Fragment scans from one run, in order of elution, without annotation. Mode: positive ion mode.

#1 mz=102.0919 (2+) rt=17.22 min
> 30 % at m/z 84.0815; 102.0918.
5–30 % at m/z 56.0503.
≤ 5 % at m/z 50.8559; 52.4714; 64.4100; 70.8003; 70.8047; 73.8486; 73.9506; 77.0648; 77.0927; 77.0979; 77.1469; 77.1635; 77.9371; 80.5064; 80.5114; 80.5551; 84.2626; 84.3000; 86.3548; 88.2252; 97.1448; 107.2494; 110.2317; 119.1521; 119.6621.

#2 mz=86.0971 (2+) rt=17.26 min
> 30 % at m/z 86.0971.
5–30 % at m/z 69.0707.
≤ 5 % at m/z 54.1198; 58.9266; 63.1983; 63.2652; 68.3492; 68.3583; 71.2356; 71.3348; 74.3619; 74.4666; 74.4713; 77.5108; 77.5510; 77.5560; 77.6795; 77.6991; 77.7144; 77.7232; 77.7775; 77.8890; 77.9317; 88.7448; 102.7868; 102.7956.

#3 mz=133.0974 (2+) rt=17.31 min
> 30 % at m/z 70.0659; 116.0709.
≤ 5 % at m/z 54.5295; 54.8514; 68.5521; 71.4486; 71.5862; 74.5458; 77.7102; 77.7692; 77.7845; 77.8137; 77.9365; 77.9847; 84.9917; 85.0169; 85.0513; 85.0586; 85.0651; 86.3579; 88.3992; 88.9965; 93.3389; 108.1907; 115.0872; 120.2031; 121.7760; 151.1156.

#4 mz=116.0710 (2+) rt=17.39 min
> 30 % at m/z 70.0659.
5–30 % at m/z 116.0710.
≤ 5 % at m/z 56.3917; 58.9294; 65.7938; 71.3695; 71.3906; 74.4404; 74.4586; 74.4639; 74.4900; 77.6491; 77.6586; 77.6897; 77.7141; 77.7285; 77.7331; 77.9363; 81.2038; 81.2235; 84.7914; 84.9390; 84.9614; 86.3551; 96.2153; 98.0972; 107.8663; 121.7789.

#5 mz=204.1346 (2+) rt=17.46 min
> 30 % at m/z 70.0659; 112.0873.
5–30 % at m/z 204.1349.
≤ 5 % at m/z 50.6471; 70.6893; 71.2248; 74.3155; 74.4229; 77.3193; 77.3844; 77.4513; 77.4886; 77.5071; 77.5129; 77.5207; 77.5581; 77.5875; 77.9342; 81.0434; 86.3528; 88.7641; 96.2135; 107.8646; 119.3111; 154.0166; 154.0321; 159.0523; 181.9948.

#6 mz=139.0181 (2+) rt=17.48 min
> 30 % at m/z 56.9657.
5–30 % at m/z 54.1195; 65.4041; 70.6847; 73.8161; 73.8223; 77.0695; 77.0984; 77.2404; 77.2604; 77.9326; 80.5613; 80.5834; 84.2354; 88.1465; 88.1958; 88.2016; 91.2488; 92.4009; 96.2132; 97.9916; 101.8491; 109.0763; 119.1702; 150.5104; 154.5308.

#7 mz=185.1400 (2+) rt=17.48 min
> 30 % at m/z 72.0816; 168.1134; 185.1403.
5–30 % at m/z 97.0768; 114.0670.
≤ 5 % at m/z 58.9316; 63.9554; 66.7283; 74.0497; 77.1100; 77.3382; 84.5369; 88.2245; 88.5144; 99.6902; 121.7755; 144.7449; 150.8812; 153.2894; 181.1082.

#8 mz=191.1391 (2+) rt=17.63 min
> 30 % at m/z 84.0814; 130.0863; 191.1393.
≤ 5 % at m/z 52.9977; 56.0506; 67.0551; 71.0715; 71.1113; 73.9688; 74.0905; 74.1168; 74.1213; 74.1257; 74.3219; 77.3865; 77.4013; 77.5894; 77.9356; 84.5989; 84.7169; 88.5967; 88.8416; 97.3224; 113.4499; 128.1073; 146.1178; 152.8988; 154.1209.

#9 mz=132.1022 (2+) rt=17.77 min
> 30 % at m/z 132.1022.
5–30 % at m/z 70.0662; 86.0972; 96.0815; 114.0917.
≤ 5 % at m/z 58.9306; 68.1423; 71.1052; 71.1114; 74.2021; 77.3186; 77.3280; 77.3509; 77.3749; 77.4345; 77.4640; 80.9295; 80.9347; 84.0815; 84.6268; 86.3554; 92.7783; 96.2159; 97.4734; 102.4011; 107.7058; 153.9007; 153.9666.

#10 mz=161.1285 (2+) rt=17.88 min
> 30 % at m/z 70.0659; 130.0864.
5–30 % at m/z 84.0814; 144.1017; 161.1285.
≤ 5 % at m/z 107.8673; 154.2073.

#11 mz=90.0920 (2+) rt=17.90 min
> 30 % at m/z 55.0551; 72.0815; 73.0655; 90.0920.
5–30 % at m/z 74.1656; 74.3063; 81.0577.
≤ 5 % at m/z 58.9307; 63.1214; 65.5346; 65.6378; 68.3607; 68.3840; 71.1724; 71.2362; 71.2405; 71.2652; 73.9454; 74.1890; 74.3274; 77.3936; 77.4186; 77.4241; 77.4970; 77.5740; 77.5972; 81.0627; 93.0597.

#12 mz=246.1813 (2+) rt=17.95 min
> 30 % at m/z 72.0815; 158.0812; 229.1546; 246.1811.
5–30 % at m/z 101.0239; 112.0396; 175.1077.
≤ 5 % at m/z 70.9125; 71.0650; 71.1666; 73.0289; 73.9531; 74.1853; 77.1980; 77.3492; 77.4617; 80.8547; 80.8797; 86.1034; 88.6924; 92.8230; 107.8647; 108.0247; 126.6922; 140.0712; 154.0153; 208.5789; 261.6446.

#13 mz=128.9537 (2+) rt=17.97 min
> 30 % at m/z 128.9537.
5–30 % at m/z 62.9826.
≤ 5 % at m/z 54.1234; 58.9323; 63.1800; 65.5461; 65.7511; 70.6931; 71.2097; 74.2673; 74.3913; 74.4007; 74.4123; 74.4308; 74.4426; 77.5055; 77.5554; 77.6276; 77.6576; 77.6735; 77.6805; 77.6856; 81.0353; 84.8958; 84.9095; 86.3553; 88.7801; 123.2602.

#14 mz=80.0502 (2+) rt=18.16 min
> 30 % at m/z 80.0502.
≤ 5 % at m/z 53.0394.

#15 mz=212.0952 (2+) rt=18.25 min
> 30 % at m/z 212.0952.
≤ 5 % at m/z 58.0660; 59.0499; 72.0816; 88.0762; 90.0920; 123.0114; 168.0689.

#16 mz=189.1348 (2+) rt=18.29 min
> 30 % at m/z 70.0659; 189.1348.
5–30 % at m/z 74.0720; 84.0816; 116.0708; 130.0866; 144.1136; 172.1084.
≤ 5 % at m/z 57.0455; 68.3837; 68.4508; 71.3323; 74.4206; 74.4404; 77.5853; 77.6912; 77.6978; 77.7025; 77.7113; 77.9321; 81.0753; 81.1239; 81.1887; 84.7829; 84.9864; 86.0972; 86.3525; 158.0921.

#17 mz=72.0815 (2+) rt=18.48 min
> 30 % at m/z 72.0816.
≤ 5 % at m/z 55.0552.

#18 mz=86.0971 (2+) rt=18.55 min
> 30 % at m/z 86.0971.
5–30 % at m/z 69.0708.
≤ 5 % at m/z 60.6837; 64.4213; 71.1390; 71.1685; 77.3804; 77.4186; 77.4905; 77.5229; 77.9480; 96.2347.

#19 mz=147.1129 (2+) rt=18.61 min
> 30 % at m/z 70.0660; 130.0865.
5–30 % at m/z 71.3264; 74.3932; 77.5649; 77.7109; 84.9364; 84.9426; 96.2252; 107.8813; 147.1128; 154.0953.
≤ 5 % at m/z 74.3023; 74.3974; 74.4393; 77.6621; 77.6665; 77.6788; 81.0724; 81.1559; 84.8024; 84.8234; 84.8862; 84.8920; 88.9393; 93.0640; 93.1613; 126.6518.

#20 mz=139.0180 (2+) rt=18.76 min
> 30 % at m/z 56.9657.
5–30 % at m/z 64.4151; 68.5650; 70.0952; 71.3471; 71.3704; 71.4542; 74.2686; 74.3796; 74.4402; 74.5293; 77.4615; 77.6595; 77.7122; 77.7166; 77.8012; 77.8228; 81.2345; 81.3001; 84.9438; 88.9415; 89.0514; 89.3272; 93.0147; 96.2237; 121.7835; 142.2263; 159.0634.

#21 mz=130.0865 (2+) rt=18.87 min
> 30 % at m/z 70.0659; 130.0865.
5–30 % at m/z 84.0815.
≤ 5 % at m/z 71.0800; 71.1213; 74.1781; 74.1828; 74.2177; 77.3944; 77.4415; 77.4781; 77.4839; 80.8695; 80.9194; 84.5892; 84.6102; 84.6367; 84.6433; 88.5662; 88.6160; 88.6231; 88.7299; 92.8366; 92.8905; 92.8982; 96.2223; 107.8741; 121.7768.

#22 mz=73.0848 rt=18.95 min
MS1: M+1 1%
> 30 % at m/z 73.0849.
≤ 5 % at m/z 68.0991; 71.0017; 71.0071; 71.0250.

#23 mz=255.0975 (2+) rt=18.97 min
> 30 % at m/z 123.0556.
5–30 % at m/z 80.0503.
≤ 5 % at m/z 57.0345; 69.0345; 71.0136; 71.3988; 74.4684; 77.7401; 77.7451; 77.9434; 78.0349; 84.9712; 106.0294; 115.0394; 133.0495.

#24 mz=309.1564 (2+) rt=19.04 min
> 30 % at m/z 279.6203; 309.1571.
5–30 % at m/z 58.0659; 129.0261; 173.0518; 181.0496; 202.5888; 225.0755; 275.0912.
≤ 5 % at m/z 54.1267; 59.0740; 65.0396; 74.2560; 77.4899; 77.4951; 77.5122; 77.9417; 80.9706; 84.7246; 84.7846; 104.1075; 107.8788; 215.0345; 231.0660; 250.0821; 279.6553; 280.1217; 334.1649.

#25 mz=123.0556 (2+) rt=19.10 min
> 30 % at m/z 123.0555.
5–30 % at m/z 78.0345; 80.0502; 96.0451; 106.0291.
≤ 5 % at m/z 65.9182; 71.4113; 71.4547; 71.5236; 71.5293; 74.4816; 74.5122; 74.5215; 74.6070; 77.7809; 77.7962; 77.8415; 77.8553; 77.8815; 81.3778; 81.3840; 85.1204; 85.1277; 85.1360; 86.3588; 89.1281; 100.0247; 103.0086.

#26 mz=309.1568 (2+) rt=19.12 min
> 30 % at m/z 279.6205; 309.1570.
5–30 % at m/z 129.0258; 173.0523; 181.0498; 202.5890; 225.0759; 275.0918.
≤ 5 % at m/z 58.0659; 59.0738; 60.0816; 65.0395; 76.8723; 76.8768; 80.3765; 83.9612; 84.0241; 84.0596; 86.0971; 93.5199; 104.1075; 180.5767; 188.0479; 214.0272; 231.0654; 250.0827; 330.1110; 334.1653.

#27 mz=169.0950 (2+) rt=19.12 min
> 30 % at m/z 152.0704; 169.0953.
5–30 % at m/z 70.8576; 77.1487; 77.1743; 80.6133; 128.9539; 134.0603.
≤ 5 % at m/z 54.9588; 70.8803; 70.9820; 71.0205; 73.9334; 73.9529; 77.0444; 77.1809; 77.2326; 80.6409; 80.6476; 84.3523; 84.3770; 86.3600; 97.1046; 107.3904; 133.8938; 141.2979; 153.4945; 181.3406.

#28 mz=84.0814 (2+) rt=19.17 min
> 30 % at m/z 84.0815.
5–30 % at m/z 56.0503.
≤ 5 % at m/z 55.0551; 65.7581; 67.0552; 68.4698; 68.4742; 71.3526; 71.3997; 71.4333; 71.5916; 74.4164; 74.5072; 74.5398; 77.6878; 77.6930; 77.7126; 89.9783; 102.6997.

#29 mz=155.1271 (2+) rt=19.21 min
> 30 % at m/z 90.0953; 137.1037.
5–30 % at m/z 60.0574; 155.1276.
≤ 5 % at m/z 71.1839; 71.2271; 72.0719; 74.2562; 77.5277; 77.9477; 81.0039; 84.7219; 107.8886; 114.0916.

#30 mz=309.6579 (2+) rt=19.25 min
> 30 % at m/z 280.1220; 309.6587.
5–30 % at m/z 181.0502; 202.5890; 203.0911; 225.0757; 226.0806; 275.0916; 276.0955; 279.6198.
≤ 5 % at m/z 58.0660; 74.7121; 77.8844; 77.8892; 77.9393; 77.9650; 77.9946; 78.0002; 85.1391; 85.1446; 85.1859; 86.0970; 86.3569; 129.5280; 151.4914; 173.0523; 173.5543; 335.1716.

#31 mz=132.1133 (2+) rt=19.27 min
> 30 % at m/z 72.0816; 86.0972; 98.0608; 115.0869.
5–30 % at m/z 55.0552; 58.9345; 64.4153; 69.0705; 71.5275; 74.5336; 74.7229; 77.7878; 77.8106; 77.8202; 77.8280; 77.8767; 77.8820; 77.8888; 77.9265; 77.9425; 77.9921; 84.0810; 85.2961; 89.1254; 96.2248; 121.7845; 129.8315; 154.2974.

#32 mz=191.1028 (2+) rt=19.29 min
> 30 % at m/z 84.0815; 130.0865.
5–30 % at m/z 147.1129; 191.1025.
≤ 5 % at m/z 56.0504; 65.7281; 67.0550; 71.2568; 71.2815; 71.2963; 71.3222; 74.3884; 77.4856; 77.5923; 77.6160; 77.6331; 77.9412; 81.0771; 81.1204; 84.8021; 84.8070; 84.8256; 84.8535; 97.7272; 120.0100; 121.7825; 129.1026; 154.0370.

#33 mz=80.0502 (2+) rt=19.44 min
> 30 % at m/z 80.0502.
≤ 5 % at m/z 53.0395.

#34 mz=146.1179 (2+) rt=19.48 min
> 30 % at m/z 93.0704; 111.0809; 146.1176.
5–30 % at m/z 67.0550; 74.5444; 77.8045; 77.9344; 91.0548; 129.0912.
≤ 5 % at m/z 54.1221; 68.5847; 70.6882; 71.4716; 74.5299; 74.5523; 77.7958; 77.8092; 77.8199; 77.8339; 77.8390; 77.9711; 77.9928; 81.3167; 86.3543; 89.0364; 89.0504; 96.2170; 107.8695.

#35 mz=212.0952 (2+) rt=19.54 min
> 30 % at m/z 212.0953.
5–30 % at m/z 58.0660.
≤ 5 % at m/z 59.0501; 72.0817; 88.0765; 90.0920; 123.0112; 168.0690.

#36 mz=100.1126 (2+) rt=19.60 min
> 30 % at m/z 55.0551; 83.0862; 100.1126.
5–30 % at m/z 56.0504; 74.5013; 77.8304; 77.8860.
≤ 5 % at m/z 54.6048; 65.7869; 68.4136; 68.6345; 71.3113; 71.3423; 74.3288; 74.4509; 74.5285; 74.6042; 77.7753; 77.8602; 77.8723; 81.2707; 81.2954; 86.3579; 88.9422; 89.0738; 89.1107; 96.2183; 112.5049.

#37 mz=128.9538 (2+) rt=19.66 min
> 30 % at m/z 128.9538.
5–30 % at m/z 62.9826; 84.0814.
≤ 5 % at m/z 71.4046; 71.4520; 71.5110; 74.4360; 74.5043; 74.5104; 74.5264; 77.5917; 77.7437; 77.7485; 77.7577; 77.7637; 77.7684; 77.8031; 77.8209; 77.8763; 77.9361; 81.2323; 84.9719; 86.3574; 93.2510; 106.3607; 107.8688; 121.7778; 134.3254.

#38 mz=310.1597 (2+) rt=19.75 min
> 30 % at m/z 280.6236; 310.1602.
5–30 % at m/z 225.0750; 226.0786; 275.0922; 280.1223.
≤ 5 % at m/z 58.0660; 71.4456; 74.5136; 74.5975; 77.7839; 77.8279; 77.8556; 77.8790; 84.9888; 85.0185; 93.3045; 103.0755; 159.0446; 181.0493; 182.0538; 203.0898; 203.5918; 227.0814; 276.0950; 277.0959; 335.1691; 336.1688.

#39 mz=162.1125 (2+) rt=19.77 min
> 30 % at m/z 79.0549; 81.0705; 127.0756; 145.0860; 162.1123.
5–30 % at m/z 74.5350; 77.7673; 83.0500; 85.0657; 91.0548; 107.8734; 109.0654; 144.1021.
≤ 5 % at m/z 71.4422; 71.4603; 74.4523; 74.4927; 74.5156; 77.7500; 77.7916; 77.8120; 77.8566; 81.2628; 81.2806; 81.2886; 84.8818; 88.9990; 108.2359.

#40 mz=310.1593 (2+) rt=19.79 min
> 30 % at m/z 280.6234; 310.1602.
5–30 % at m/z 58.0661; 225.0756; 226.0788; 275.0912; 276.0956; 280.1228.
≤ 5 % at m/z 66.0576; 71.4932; 74.4743; 77.8229; 77.8470; 77.8591; 81.3564; 81.4098; 84.9851; 93.3554; 129.0257; 181.0494; 203.0908; 203.5920; 211.6407; 227.0819; 277.0976; 277.4692; 300.3674; 335.1661.

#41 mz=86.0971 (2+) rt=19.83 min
> 30 % at m/z 86.0971.
5–30 % at m/z 69.0709.
≤ 5 % at m/z 58.4777; 65.7612; 65.7720; 68.4109; 68.4636; 68.4834; 71.2695; 71.2752; 71.3577; 71.3835; 74.3373; 74.3677; 74.3729; 74.4113; 74.4257; 74.4386; 77.5837; 77.6009; 77.6852; 77.7004; 77.7095; 77.9366; 81.1250; 81.1913; 88.9231; 97.7931.

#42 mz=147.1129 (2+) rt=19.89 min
> 30 % at m/z 84.0815; 130.0866.
5–30 % at m/z 147.1128.
≤ 5 % at m/z 56.0502; 65.8578; 65.8879; 67.0548; 71.5075; 74.5164; 74.5281; 74.5382; 74.5553; 77.7222; 77.7276; 77.8037; 77.8085; 77.8322; 77.8482; 81.1901; 81.2617; 81.2999; 85.0430; 86.3584; 89.0449; 93.3669; 96.2193; 97.9449; 107.8720.

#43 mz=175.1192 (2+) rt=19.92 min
> 30 % at m/z 60.0566; 70.0659; 116.0711; 175.1191.
5–30 % at m/z 130.0979; 158.0926.
≤ 5 % at m/z 56.8435; 58.9292; 71.0498; 72.0814; 73.7388; 73.8608; 73.8661; 76.9362; 76.9789; 77.1098; 80.4333; 84.1305; 84.2003; 84.2523; 84.2781; 84.4352; 88.0886; 96.2165; 101.7883; 184.4662.

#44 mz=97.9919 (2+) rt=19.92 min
> 30 % at m/z 56.9657.
≤ 5 % at m/z 58.9318; 63.1724; 65.5171; 68.0286; 70.9790; 71.0266; 71.0689; 71.0738; 71.0937; 73.9831; 74.0848; 77.2306; 77.2523; 77.3375; 77.3723; 77.4008; 80.6744; 84.6151; 92.7004; 114.2075.

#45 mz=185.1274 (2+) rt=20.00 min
> 30 % at m/z 75.0763; 185.1274.
5–30 % at m/z 64.0509; 122.0847; 138.1055; 167.1036.
≤ 5 % at m/z 54.1254; 71.3433; 71.4145; 74.4862; 74.5562; 77.6559; 77.7007; 77.7137; 77.7608; 77.8078; 77.8307; 77.8350; 77.9397; 81.2058; 84.8860; 84.9332; 84.9385; 88.9655; 96.2239; 97.9569; 107.8794; 167.1176.

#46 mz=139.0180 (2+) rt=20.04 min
> 30 % at m/z 56.9657.
5–30 % at m/z 63.2111; 64.4163; 68.5542; 70.6972; 71.4699; 74.4415; 74.5623; 77.6893; 77.7140; 77.7907; 77.8384; 77.8487; 77.8770; 77.8899; 77.9440; 81.2842; 81.3518; 85.0845; 85.0905; 96.2266; 107.8806; 113.8907; 114.0538; 121.7882; 154.2974; 154.3319; 159.0696.

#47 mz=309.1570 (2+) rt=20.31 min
> 30 % at m/z 279.6205; 309.1571.
5–30 % at m/z 181.0493; 225.0758; 275.0914.
≤ 5 % at m/z 58.0660; 59.0739; 60.0815; 65.0394; 86.0970; 104.1073; 129.0260; 142.0417; 153.0544; 160.0518; 173.0521; 187.0390; 188.0470; 202.5893; 214.0260; 231.0652; 260.0687; 330.1080; 334.1653.

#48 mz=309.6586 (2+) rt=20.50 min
> 30 % at m/z 280.1222; 309.6588.
5–30 % at m/z 225.0759; 226.0790; 275.0915; 276.0950; 279.6208.
≤ 5 % at m/z 58.0660; 59.0737; 60.0816; 65.0393; 73.0291; 86.0970; 104.1075; 129.0261; 129.5278; 173.0525; 173.5541; 181.0495; 182.0518; 188.0458; 202.5882; 203.0900; 215.0338; 231.0652; 331.1131; 334.1646; 335.1689.

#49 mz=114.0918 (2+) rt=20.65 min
> 30 % at m/z 114.0918.
5–30 % at m/z 69.0707; 79.0550; 96.0813.
≤ 5 % at m/z 58.9282; 65.8220; 68.0504; 68.5101; 71.3683; 71.3965; 71.4058; 71.4098; 74.4639; 74.4961; 74.5281; 77.7389; 77.7497; 77.7541; 77.7725; 77.8832; 81.2290; 81.2704; 84.9657; 86.3529; 102.8373; 106.3751; 107.8637; 126.9073.

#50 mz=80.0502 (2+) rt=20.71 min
> 30 % at m/z 80.0502.
≤ 5 % at m/z 53.0396.

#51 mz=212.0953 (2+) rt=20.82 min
> 30 % at m/z 212.0952.
5–30 % at m/z 58.0660.
≤ 5 % at m/z 59.0500; 72.0816; 88.0765; 90.0919; 123.0111; 168.0698.

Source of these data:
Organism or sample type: Homo sapiens
Instrument: Thermo Q Exactive HF hybrid Orbitrap
Study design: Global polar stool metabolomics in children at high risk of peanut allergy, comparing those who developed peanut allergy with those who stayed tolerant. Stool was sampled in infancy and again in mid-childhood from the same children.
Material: feces
Clinical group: not peanut allergic (tolerant)
Run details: chromatography: HILIC; SeQuant ZIC-pHILIC (150 x 2.1 mm,5um); allergic infant: Tolerant 8 yrs
Title: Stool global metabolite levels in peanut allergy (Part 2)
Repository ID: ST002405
